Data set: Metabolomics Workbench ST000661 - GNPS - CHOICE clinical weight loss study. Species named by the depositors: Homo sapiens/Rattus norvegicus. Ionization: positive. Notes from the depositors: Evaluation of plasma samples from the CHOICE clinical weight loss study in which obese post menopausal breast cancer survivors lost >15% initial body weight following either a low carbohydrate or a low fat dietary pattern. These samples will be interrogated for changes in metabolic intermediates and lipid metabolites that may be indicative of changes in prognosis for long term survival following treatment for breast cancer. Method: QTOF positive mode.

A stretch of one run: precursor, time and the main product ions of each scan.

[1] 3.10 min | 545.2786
183.041;14,195.042;19,229.002;25,379.101;10,435.166;100,485.177;6,485.197;9,545.281;26

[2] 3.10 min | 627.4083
219.173;100,238.995;11,433.387;2,610.386;17,627.408;23

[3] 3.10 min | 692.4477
125.004;1,184.074;28,185.079;3,589.167;1,614.206;1,632.177;11,632.209;1,692.452;100

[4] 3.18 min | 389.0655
116.968;31,134.978;4,152.989;2,195.036;100,371.054;16,389.066;5

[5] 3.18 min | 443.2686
309.211;100,323.227;8,327.223;9,383.248;12,443.269;83

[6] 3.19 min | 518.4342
164.070;5,176.071;6,232.982;3,309.208;3,324.179;3,338.198;3,414.366;6,424.364;3,442.367;15,458.247;4,460.377;100,474.366;5,483.361;2

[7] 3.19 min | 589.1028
201.045;33,395.074;100,589.096;11

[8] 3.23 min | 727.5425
309.210;17,323.223;3,383.248;4,443.269;11,667.519;100,727.538;9

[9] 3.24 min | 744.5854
133.084;5,184.073;5,184.088;1,309.209;2,313.303;2,603.547;1,667.509;4,727.548;24,744.582;100

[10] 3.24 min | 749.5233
367.286;3,391.216;3,405.230;2,465.251;20,615.461;10,615.496;2,629.468;8,675.516;2,689.497;73,705.500;3,707.492;5,708.469;2,713.582;2,732.390;3,749.521;100

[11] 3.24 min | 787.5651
184.073;2,309.209;19,327.220;3,383.250;8,401.256;5,443.267;95,475.288;2,635.488;10,653.500;7,727.541;32,787.565;100

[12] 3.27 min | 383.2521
309.210;4,323.226;100,324.227;5,341.242;10,383.256;15

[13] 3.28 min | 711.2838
232.984;7,324.908;17,427.012;100,445.022;11,445.047;2,711.288;99

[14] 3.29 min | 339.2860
98.977;5,158.990;7,227.108;3,256.976;12,279.049;6,297.160;6,339.291;100

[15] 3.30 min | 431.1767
116.969;23,134.977;4,161.037;7,195.036;77,217.019;2,237.083;100,237.105;3,237.138;5,348.969;2,431.173;35

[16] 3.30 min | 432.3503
110.060;3,116.968;34,117.976;8,138.058;13,161.037;15,162.041;5,166.049;42,195.035;61,196.040;25,204.139;5,237.084;42,238.087;35,238.150;14,243.015;6,386.343;36,391.010;10,414.335;10,415.247;3,432.350;100

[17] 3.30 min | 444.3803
59.063;52,59.071;37,195.030;11,217.017;4,310.218;38,323.230;5,324.232;100,342.235;15,383.249;16,444.385;79

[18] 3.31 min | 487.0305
146.883;3,232.984;18,232.999;2,324.908;14,325.352;6,427.014;100,445.017;16

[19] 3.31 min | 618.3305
195.033;1,323.127;4,517.262;9,517.288;2,559.166;9,559.190;1,616.426;3,618.330;100

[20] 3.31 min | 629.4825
116.972;1,342.009;3,342.026;5,356.071;12,371.106;9,372.104;3,569.220;15,569.237;2,611.285;15,611.351;9,629.482;100

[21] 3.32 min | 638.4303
59.065;20,59.075;7,104.108;4,165.092;2,233.987;4,353.181;11,453.344;6,518.260;16,526.187;13,526.226;7,549.301;3,582.245;46,582.289;41,636.314;11,638.434;100

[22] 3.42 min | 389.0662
116.968;31,134.979;4,152.988;3,195.036;100,371.054;19,389.065;5

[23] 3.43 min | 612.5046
89.059;1,221.082;2,355.064;15,595.485;22,612.511;100

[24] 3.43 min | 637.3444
147.118;1,165.031;2,241.064;2,297.122;1,353.188;10,442.984;1,525.182;1,525.219;2,581.279;16,581.329;1,635.353;2,637.340;100

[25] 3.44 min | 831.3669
116.967;1,195.035;21,353.189;1,442.989;2,576.960;2,581.275;2,616.069;1,618.003;7,619.011;12,637.038;2,637.187;1,637.341;24,753.106;1,813.006;1,813.036;6,831.376;100

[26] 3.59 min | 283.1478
56.050;3,80.975;7,96.952;4,114.962;100,116.972;3,124.074;3,126.104;5,127.086;5,139.014;10,140.036;10,140.074;3,163.023;4,171.024;26,181.022;5,182.082;7,195.032;9,195.108;6,223.107;7,227.088;20,229.187;6,240.269;3,241.130;5,241.153;21,241.981;3,264.991;3,265.147;3,265.206;21,265.243;6

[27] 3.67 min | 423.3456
125.059;4,127.088;2,141.053;2,149.027;3,195.040;9,313.256;5,363.336;1,405.326;6,423.346;100

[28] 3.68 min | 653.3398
181.023;4,255.021;2,329.096;5,369.185;52,385.166;4,409.060;11,447.174;19,485.090;5,541.162;39,597.222;100,621.311;3

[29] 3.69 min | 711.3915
59.065;13,59.078;2,517.357;11,605.122;3,653.341;10,670.322;3,676.463;2,709.068;3,711.389;100

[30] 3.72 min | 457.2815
195.031;24,263.084;5,289.110;8,314.985;3,323.222;17,323.234;14,341.231;3,345.161;28,374.996;9,401.227;100,401.248;6,457.279;37

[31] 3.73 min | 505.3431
59.061;3,59.071;3,116.970;12,195.036;14,311.258;7,422.206;30,505.341;100

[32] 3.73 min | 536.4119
59.065;6,86.096;1,104.109;4,147.065;2,166.060;2,181.026;2,184.074;1,195.053;1,281.055;6,281.070;1,281.200;1,414.374;2,442.368;2,460.378;10,478.390;21,495.256;4,519.152;3,536.412;100

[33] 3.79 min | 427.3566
121.105;22,138.065;4,148.893;16,184.075;32,195.037;35,205.118;36,232.992;29,233.008;10,301.244;6,369.029;19,427.354;100

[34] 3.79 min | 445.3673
55.060;2,57.072;1,71.088;6,83.087;2,97.107;5,111.119;7,137.065;6,167.070;35,167.082;11,191.205;5,231.144;8,341.020;3,427.355;41,445.363;100

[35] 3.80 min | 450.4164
59.064;5,89.068;6,126.088;8,133.078;6,133.095;8,151.096;6,151.109;4,195.040;14,220.161;10,285.275;9,341.063;13,347.315;100,433.385;23

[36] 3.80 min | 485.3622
437.319;100

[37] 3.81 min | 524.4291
60.083;3,86.096;2,86.111;2,104.107;17,124.998;8,184.072;100,258.106;3,446.353;8,464.375;13,488.400;4,506.359;23,506.421;39,522.730;6,524.430;28

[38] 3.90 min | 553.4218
59.065;15,59.074;3,104.111;1,184.073;6,195.035;1,336.260;1,463.367;4,493.199;4,493.264;4,512.394;2,535.220;1,553.421;100

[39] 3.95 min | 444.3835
149.029;4,150.052;3,150.088;4,150.099;3,151.074;10,151.094;5,165.090;3,166.086;3,178.049;3,178.087;9,180.061;10,184.088;3,185.148;4,195.039;6,217.019;4,219.087;4,232.982;2,257.011;5,286.184;4,298.974;3,299.170;6,357.190;3,361.223;5,401.977;5,409.334;7,417.368;15,427.338;12,444.383;100

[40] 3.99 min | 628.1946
207.031;10,223.064;17,241.076;6,266.998;10,267.006;3,281.049;26,297.079;10,299.056;4,341.019;15,355.071;67,355.099;5,371.102;100,429.087;13,429.110;2,445.116;23,567.931;4,577.118;3,593.152;13,611.165;3,611.186;3,628.193;58

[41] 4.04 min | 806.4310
59.063;4,104.107;2,184.072;4,612.200;5,612.426;5,748.351;1,748.382;12,806.431;100

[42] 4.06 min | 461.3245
59.063;22,195.032;30,195.040;100,417.339;22,419.356;66,419.378;44,427.352;22,444.379;23

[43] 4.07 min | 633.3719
116.965;10,195.035;40,376.095;5,445.400;8,482.116;8,498.150;86,555.162;45,556.161;15,556.182;9,560.145;43,571.173;100,571.202;33,587.166;6,615.169;59,616.170;34,616.187;13,618.153;17,633.365;16

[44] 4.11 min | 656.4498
116.969;9,165.093;2,166.086;3,195.036;100,203.110;2,231.137;3,427.353;4,427.371;4,442.997;4,444.384;69,462.396;89,462.425;5,639.330;3

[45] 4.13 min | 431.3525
116.969;20,134.979;6,167.069;5,174.151;3,195.036;63,237.083;100,298.283;4,431.353;18

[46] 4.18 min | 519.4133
59.063;26,177.053;66,195.035;38,195.054;12,241.077;13,281.064;14,347.284;21,415.362;17,418.185;17,459.153;24,459.351;47,501.347;43,501.366;11,519.411;100

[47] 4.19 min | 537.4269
59.065;25,195.035;14,281.055;1,282.048;1,402.373;2,477.187;9,477.212;1,477.237;4,477.309;7,520.396;3,537.427;100

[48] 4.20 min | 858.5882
184.074;11,506.357;1,804.566;1,822.558;2,840.576;10,855.785;1,855.861;1,858.587;100

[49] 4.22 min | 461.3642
71.090;2,127.042;3,131.086;2,137.063;4,139.054;5,153.056;4,155.068;4,155.081;3,166.073;3,167.074;3,173.099;5,195.038;12,336.330;4,383.322;5,401.340;20,401.359;6,418.017;4,419.354;92,443.361;5,461.367;100

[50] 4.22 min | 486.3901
165.091;1,166.089;2,203.121;2,205.120;2,231.138;2,444.386;56,469.177;16,486.391;100

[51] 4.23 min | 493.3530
195.038;21,219.096;4,321.032;4,333.072;14,346.907;19,370.018;5,373.328;5,387.319;15,410.248;20,433.009;55,433.038;47,433.216;5,433.254;23,433.265;36,475.335;16,493.358;100
